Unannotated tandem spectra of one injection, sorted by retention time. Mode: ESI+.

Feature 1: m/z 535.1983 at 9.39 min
527.437 22
526.828 100
518.660 7
517.405 41
516.403 20
499.462 9
489.298 7
477.021 18
475.385 14
371.169 8

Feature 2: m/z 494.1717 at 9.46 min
477.481 47
476.290 100
475.349 17
448.395 9
445.282 23
436.924 16
385.364 15
378.949 10
376.286 10
295.164 9

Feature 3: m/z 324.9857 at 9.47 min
307.294 100
306.281 36
291.320 24
289.253 17
280.161 18
265.154 35
239.238 21
179.136 22
153.125 18
137.046 27

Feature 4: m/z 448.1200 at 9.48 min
445.110 12
362.026 66
361.026 23
360.026 12
344.016 100
343.014 40
342.020 19
327.990 12
151.041 12
149.045 26

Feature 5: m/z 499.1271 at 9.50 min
482.238 100
481.384 21
480.296 14
441.162 5
439.164 6

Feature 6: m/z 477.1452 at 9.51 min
460.171 24
459.238 100
458.319 18
441.382 27
431.395 10
419.276 9
417.211 15
415.305 8
403.253 9
357.117 16

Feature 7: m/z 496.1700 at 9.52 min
479.334 42
478.181 100
438.100 9
436.994 6
411.157 9
326.106 7
282.894 7
204.096 5
184.025 22
104.045 8

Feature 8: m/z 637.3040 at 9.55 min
581.128 100
525.070 21
469.073 15
449.036 6
412.950 8
392.985 67
363.082 5
336.924 20

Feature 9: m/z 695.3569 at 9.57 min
678.276 32
677.369 100
676.722 28
659.279 25
637.176 56
635.302 38
621.270 24
610.113 30
457.089 64
365.091 25

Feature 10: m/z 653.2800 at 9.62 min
653.283 80
597.220 100
541.157 34
409.063 7
329.097 9

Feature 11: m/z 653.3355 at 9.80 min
653.345 14
621.310 7
597.218 27
541.158 15
447.169 33
409.064 5
369.182 100
329.096 4
181.026 23

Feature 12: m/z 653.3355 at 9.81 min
597.125 38
447.087 28
369.095 100

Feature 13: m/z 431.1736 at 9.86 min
375.008 100
342.932 35
340.937 6
335.056 25
318.947 35
311.035 7
255.002 6
224.921 41
178.943 19
160.930 77

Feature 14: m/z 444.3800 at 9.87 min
359.027 58
357.011 47
341.018 100
336.136 31
254.221 37
219.960 30
188.924 34
181.887 34
120.876 29
106.019 28

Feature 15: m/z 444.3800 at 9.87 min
429.064 100
427.285 56
426.284 97
410.333 19
409.167 19
387.166 20
386.177 63
384.092 21
359.144 35
341.031 35

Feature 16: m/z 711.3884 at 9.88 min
653.330 7
621.307 8
447.168 32
369.182 100

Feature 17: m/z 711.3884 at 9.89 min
653.242 100
652.581 15
626.215 5
447.074 7
369.165 17

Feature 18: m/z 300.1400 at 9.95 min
284.081 9
283.209 100
282.169 48
268.282 11
265.114 7
258.176 8
254.119 11
240.099 19
209.063 7
168.063 10

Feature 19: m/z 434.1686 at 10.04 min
416.958 24
385.068 100
237.051 28

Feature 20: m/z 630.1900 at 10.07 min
595.079 60
447.079 35
446.129 17
373.081 100
372.190 37
371.150 55
357.083 20
355.116 16
225.095 31
223.098 41

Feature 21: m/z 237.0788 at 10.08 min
219.226 100
201.150 22
195.161 7
177.098 15
149.096 5
104.938 19
104.069 47

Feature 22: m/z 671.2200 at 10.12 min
653.551 15
615.345 8
609.309 6
584.318 100
583.456 27
579.548 16
540.253 11
483.394 6
468.950 5
345.224 6

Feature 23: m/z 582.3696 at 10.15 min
526.243 82
487.263 53
470.196 10
431.206 100
375.174 50

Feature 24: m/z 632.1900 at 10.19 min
597.035 70
449.151 37
448.430 25
375.054 79
374.111 39
373.132 100
372.067 29
371.144 35
359.085 21
225.042 43

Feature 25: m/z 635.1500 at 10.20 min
579.234 100
523.246 29
241.233 12
219.217 6

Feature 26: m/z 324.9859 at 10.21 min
308.268 15
307.343 100
306.221 12
293.197 21
289.308 17
283.350 9
282.324 10
265.293 10
241.230 10
236.282 10

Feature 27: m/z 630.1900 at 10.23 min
595.256 85
447.143 77
373.245 100
372.096 46
371.107 85
357.232 36
355.144 28
225.205 33
224.167 24
223.067 48

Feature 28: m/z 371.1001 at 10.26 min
355.070 99
299.062 7
285.010 100
281.051 11
268.977 5
266.999 63
149.045 7

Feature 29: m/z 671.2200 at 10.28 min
654.509 87
653.600 90
615.246 32
584.296 59
583.428 56
579.502 100
573.528 42
541.224 68
295.260 39
197.155 34

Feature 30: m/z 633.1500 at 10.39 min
616.379 29
615.442 100
614.540 35
577.133 42
575.220 28
573.274 58
571.527 31
559.364 32
547.808 48
306.866 85

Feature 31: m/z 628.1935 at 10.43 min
611.327 67
610.451 60
609.290 25
593.146 33
568.331 30
445.041 35
415.334 26
371.026 100
355.084 39
223.067 45

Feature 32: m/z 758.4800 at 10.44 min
699.418 8
575.423 13
429.087 8
355.069 8
341.017 11
299.061 9
281.052 12
220.178 10
219.174 19
184.073 100

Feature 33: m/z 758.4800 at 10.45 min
741.358 32
740.336 65
702.351 33
700.630 35
699.543 100
673.400 26
503.132 48
281.128 56
219.165 31
184.008 34

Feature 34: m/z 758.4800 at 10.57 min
741.355 38
740.319 37
702.284 26
700.906 39
699.829 100
698.879 67
673.411 22
503.122 47
281.055 34
183.996 21

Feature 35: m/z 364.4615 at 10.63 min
347.143 100
346.134 72
322.106 12
319.363 11
307.166 21
305.131 22
304.316 13
290.319 14
281.289 19
277.178 26

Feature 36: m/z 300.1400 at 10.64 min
283.176 100
282.165 47
254.146 9
241.103 23
240.043 26
215.113 6
168.065 16
164.853 12
161.921 7
82.922 12

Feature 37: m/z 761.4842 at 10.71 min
744.416 14
743.720 7
688.255 12
632.128 7
219.114 100
203.128 8

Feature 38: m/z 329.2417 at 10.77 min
311.298 89
283.246 22
269.309 22
268.256 100
255.158 38
253.125 19
250.977 16
197.144 21
183.049 20
137.031 13

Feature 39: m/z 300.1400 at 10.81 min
283.196 100
282.234 23
267.146 10
254.156 22
240.016 19
223.109 14
221.013 9
205.124 14
195.974 11
168.052 13

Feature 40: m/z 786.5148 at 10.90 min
769.507 39
768.582 69
742.718 30
730.435 46
729.370 45
727.425 31
726.557 27
705.451 51
701.335 100
184.024 26

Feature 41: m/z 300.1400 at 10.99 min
283.214 100
282.281 67
256.225 13
240.193 42
223.123 19
212.034 18
202.173 12
183.189 28
173.113 11
168.025 34

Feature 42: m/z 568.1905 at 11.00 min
415.034 13
355.070 100
341.019 14
299.061 40
285.010 17
281.051 52
266.999 12
237.079 78
223.064 35
149.045 11

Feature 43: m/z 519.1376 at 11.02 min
415.036 25
344.976 23
341.018 13
326.966 21
299.061 70
281.051 100
221.084 19
167.055 10
149.045 60
147.065 24

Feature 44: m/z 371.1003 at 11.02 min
355.070 90
299.062 7
285.010 100
281.051 10
266.999 60
149.045 5

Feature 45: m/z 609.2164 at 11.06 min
592.328 96
591.221 87
573.367 53
565.267 58
551.092 61
549.337 85
535.252 100
524.071 96
379.149 46
310.316 47

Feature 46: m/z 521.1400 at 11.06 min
504.966 100
301.004 8
298.983 5
283.012 25
282.043 9
281.034 17

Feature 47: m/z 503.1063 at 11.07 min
415.037 58
359.029 16
344.976 37
341.018 25
326.966 32
299.062 62
281.051 100
221.084 26
149.045 97
147.066 33

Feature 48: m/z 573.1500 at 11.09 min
564.152 6
555.429 6
524.019 100
523.028 11
376.090 7
375.100 6
374.093 10
373.087 7

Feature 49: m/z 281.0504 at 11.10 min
267.120 58
265.112 61
263.260 58
245.280 72
235.050 68
221.025 94
209.194 30
207.082 100
206.115 87
175.188 38

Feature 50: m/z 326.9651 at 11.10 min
326.965 100
311.942 1
215.070 1

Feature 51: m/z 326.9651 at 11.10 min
309.318 100
308.104 34
291.075 23
251.114 95
239.285 24
215.145 27
195.157 26
176.918 34
133.019 34
123.035 25

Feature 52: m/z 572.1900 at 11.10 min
563.119 8
523.100 100
522.369 15
506.962 5
375.144 23
374.074 9
373.034 22

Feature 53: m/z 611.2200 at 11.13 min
594.601 100
593.642 82
576.971 20
565.677 17
553.182 26
525.906 16
513.058 16
449.159 33
355.115 23
331.245 18

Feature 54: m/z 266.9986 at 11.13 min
266.999 100
250.968 5
183.092 1
145.104 1
129.073 1

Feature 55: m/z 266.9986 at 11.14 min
252.000 28
249.005 97
231.105 44
211.209 36
209.105 25
207.054 24
203.089 29
176.034 43
168.971 100
129.123 22

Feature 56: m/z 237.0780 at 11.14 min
219.208 100
218.217 56
195.077 17
179.133 25
177.108 60
175.101 20
106.860 15
104.059 57
97.116 21
89.091 27

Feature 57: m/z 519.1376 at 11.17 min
415.036 26
344.975 24
341.018 15
326.966 19
299.061 62
281.051 100
223.064 10
221.084 9
149.045 55
147.066 13

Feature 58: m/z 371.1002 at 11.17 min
355.070 90
339.037 4
299.062 5
285.009 100
281.051 10
266.999 63
149.045 6

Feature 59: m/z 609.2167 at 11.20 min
592.610 31
591.479 100
551.546 37
550.834 38
549.080 24
510.963 50
473.197 21
463.366 44
324.001 21
295.216 22

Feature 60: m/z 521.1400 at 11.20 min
505.002 100
301.024 6
282.992 25
282.060 9
281.057 20

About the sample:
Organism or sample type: Homo sapiens
Instrument: LTQ Velos ETD
Clinical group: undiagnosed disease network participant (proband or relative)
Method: LC-MS/MS lipidomics, positive mode
Material: blood plasma
Study: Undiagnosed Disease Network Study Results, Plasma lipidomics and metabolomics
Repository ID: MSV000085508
